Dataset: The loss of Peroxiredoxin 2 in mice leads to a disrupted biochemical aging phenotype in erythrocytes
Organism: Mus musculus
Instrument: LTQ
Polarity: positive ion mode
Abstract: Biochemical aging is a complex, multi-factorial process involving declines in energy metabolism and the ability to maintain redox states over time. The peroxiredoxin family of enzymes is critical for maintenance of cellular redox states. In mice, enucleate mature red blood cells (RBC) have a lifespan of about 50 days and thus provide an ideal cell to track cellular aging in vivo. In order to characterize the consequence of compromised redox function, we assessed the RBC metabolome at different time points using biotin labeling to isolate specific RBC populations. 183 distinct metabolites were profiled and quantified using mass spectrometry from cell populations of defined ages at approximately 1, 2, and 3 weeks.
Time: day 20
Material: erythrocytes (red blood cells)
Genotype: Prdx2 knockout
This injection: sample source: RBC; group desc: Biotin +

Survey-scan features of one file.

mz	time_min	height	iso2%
832.3	5.52	1.0e5	-
685.5	5.52	9.1e4	27
428.2	5.52	7.9e4	-
362.0	5.53	3.5e5	8
367.3	5.53	1.2e5	-
345.1	5.53	9.6e4	-
361.3	5.53	9.0e4	-
332.1	5.54	1.4e5	-
480.2	5.54	1.0e5	-
833.2	5.54	7.1e4	-
756.4	5.55	6.0e5	-
356.2	5.55	1.4e5	-
828.4	5.55	1.2e5	-
411.3	5.55	1.1e5	-
243.2	5.55	8.9e4	-
805.8	5.55	8.4e4	-
810.9	5.55	7.0e4	-
856.5	5.55	6.6e4	-
734.5	5.57	1.4e6	10
442.2	5.57	1.0e5	-
806.5	5.58	2.5e5	-
703.4	5.61	7.7e5	10
725.5	5.61	1.8e5	-
731.5	5.61	8.6e4	-
723.5	5.63	7.4e4	-
456.1	5.64	9.8e5	6
461.4	5.64	1.4e5	-
752.3	5.65	7.9e4	-
808.5	5.65	7.5e4	-
752.6	5.65	1.5e5	-
394.5	5.65	1.0e5	-
411.3	5.66	7.8e4	-
330.1	5.67	2.3e5	10
329.4	5.67	7.2e4	-
391.0	5.67	1.4e5	-
419.1	5.67	1.3e5	11
754.6	5.68	1.0e5	-
732.5	5.69	1.5e5	-
832.4	5.69	1.2e5	-
417.3	5.69	8.1e4	-
729.5	5.70	9.8e4	-
751.5	5.70	6.9e4	-
760.5	5.71	1.3e6	12
794.3	5.71	2.6e5	23
470.2	5.71	1.5e5	10
811.1	5.73	7.8e4	-
840.1	5.76	8.8e4	-
782.5	5.78	1.7e6	13
804.5	5.78	3.0e5	-
839.5	5.78	7.3e4	-
718.3	5.79	9.8e4	-
484.1	5.80	1.1e5	-
180.3	5.81	8.5e4	-
868.5	5.82	9.0e4	-
810.5	5.83	1.3e6	13
832.5	5.83	2.2e5	21
786.6	5.84	1.0e5	-
809.8	5.84	4.0e5	-
788.5	5.85	8.4e4	-
808.5	5.86	3.2e5	-
768.3	5.86	2.6e5	16
830.5	5.86	8.3e4	-
744.3	5.89	9.2e4	-
391.0	5.90	4.7e5	7
413.3	5.90	7.2e4	-
758.5	5.90	2.0e6	11
780.5	5.94	3.3e5	-
762.5	5.97	4.5e5	14
180.9	5.98	1.2e5	-
806.7	5.99	2.8e6	-
411.8	5.99	1.0e6	7
410.6	5.99	8.6e5	-
801.4	5.99	1.4e5	-
395.1	6.00	8.5e6	5
811.0	6.00	3.2e6	-
453.9	6.00	8.4e5	4
417.3	6.00	7.5e5	-
802.5	6.00	1.8e5	-
453.2	6.00	1.3e5	-
805.3	6.01	1.1e7	-
411.5	6.01	1.9e6	-
813.4	6.01	4.0e5	-
826.6	6.01	2.2e5	-
408.1	6.01	9.1e4	-
495.4	6.01	8.6e4	-
808.5	6.01	2.4e5	-
826.1	6.01	1.5e5	-
160.9	6.04	1.5e5	-
786.5	6.05	1.2e6	-
810.6	6.07	1.5e5	-
809.5	6.07	1.3e5	-
805.8	6.07	9.3e4	-
180.1	6.09	9.1e4	-
328.8	6.09	6.6e4	-
788.5	6.11	3.4e5	-
172.9	6.11	8.2e5	-
174.9	6.11	4.7e5	-
204.7	6.11	4.5e5	-
176.9	6.11	2.8e5	-
207.9	6.11	1.2e5	-
326.7	6.11	6.3e4	-
766.4	6.13	2.2e5	-
176.0	6.13	1.2e5	-
206.7	6.13	2.2e5	-
203.9	6.13	8.9e4	-
208.7	6.15	1.8e5	-
767.5	6.15	8.0e4	-
806.5	6.17	1.1e5	-
206.0	6.17	1.1e5	-
394.5	6.17	9.0e4	-
784.5	6.18	8.4e5	-
148.9	6.19	6.2e5	-
180.7	6.21	1.2e6	-
411.9	6.21	1.6e5	13
186.9	6.21	1.2e5	-
307.0	6.22	7.7e4	-
748.5	6.22	7.3e4	-
194.8	6.23	4.4e5	-
355.2	6.23	1.6e5	-
200.8	6.23	1.4e5	-
302.6	6.23	8.2e4	-
198.8	6.23	3.7e5	-
279.0	6.23	6.8e4	-
434.2	6.24	1.8e5	-
206.0	6.24	1.5e5	-
166.1	6.24	8.8e4	-
810.5	6.25	1.1e5	-
441.3	6.25	1.0e5	17
433.7	6.25	9.7e4	-
419.0	6.25	1.5e6	7
354.2	6.25	8.8e5	-
852.9	6.25	3.3e5	-
436.6	6.25	1.1e5	-
163.0	6.25	1.0e5	-
155.1	6.25	8.4e4	-
179.1	6.25	7.6e4	-
830.8	6.25	7.4e4	-
792.5	6.25	6.9e4	-
860.1	6.25	6.7e4	-
853.3	6.26	3.3e5	-
433.3	6.26	8.6e4	-
196.8	6.27	2.7e5	-
391.0	6.27	1.7e5	-
477.8	6.27	8.5e4	-
411.1	6.27	8.5e4	-
828.5	6.27	7.9e4	-
825.5	6.27	6.4e4	-
164.9	6.28	5.1e5	-
435.0	6.28	4.8e5	-
102.2	6.28	3.8e5	-
852.2	6.28	1.3e5	-
101.2	6.28	9.8e4	-
829.8	6.28	9.0e4	-
200.0	6.28	8.0e4	-
180.1	6.28	2.6e5	-
811.5	6.28	2.2e5	-
829.4	6.28	1.5e5	-
394.5	6.28	1.2e5	-
417.3	6.28	1.1e5	-
856.2	6.28	7.4e4	-
826.5	6.28	7.1e4	-
167.0	6.29	1.7e5	-
204.1	6.30	1.2e5	-
203.0	6.31	7.5e4	-
198.0	6.31	1.6e5	-
234.1	6.31	6.7e4	-
184.1	6.32	7.8e4	-
202.0	6.33	8.3e4	-
195.2	6.33	2.8e5	-
336.8	6.33	1.3e5	-
127.2	6.35	1.1e5	-
172.1	6.35	9.4e4	-
411.1	6.35	6.5e4	-
124.1	6.36	7.8e4	-
195.7	6.38	1.3e6	-
151.1	6.39	2.1e5	-
185.1	6.39	9.1e4	-
394.4	6.39	1.0e5	-
193.9	6.43	1.3e5	-
150.1	6.44	8.6e4	-
135.1	6.45	1.7e5	-
169.1	6.45	1.2e5	-
168.1	6.45	1.2e5	-
182.0	6.45	1.1e5	-
152.1	6.45	1.0e5	-
164.0	6.46	2.6e5	-
209.8	6.54	1.9e5	-
195.2	6.66	1.0e5	-
148.1	6.69	3.5e5	-
147.1	6.69	1.4e5	-
149.1	6.69	1.2e5	-
131.2	6.69	1.0e5	-
127.2	6.69	1.0e5	-
129.1	6.69	1.0e5	-
105.1	6.69	9.2e4	-
123.1	6.69	8.8e4	-
130.2	6.69	7.8e4	-
104.2	6.69	7.1e4	-
121.1	6.69	6.9e4	-
115.1	6.69	6.6e4	-
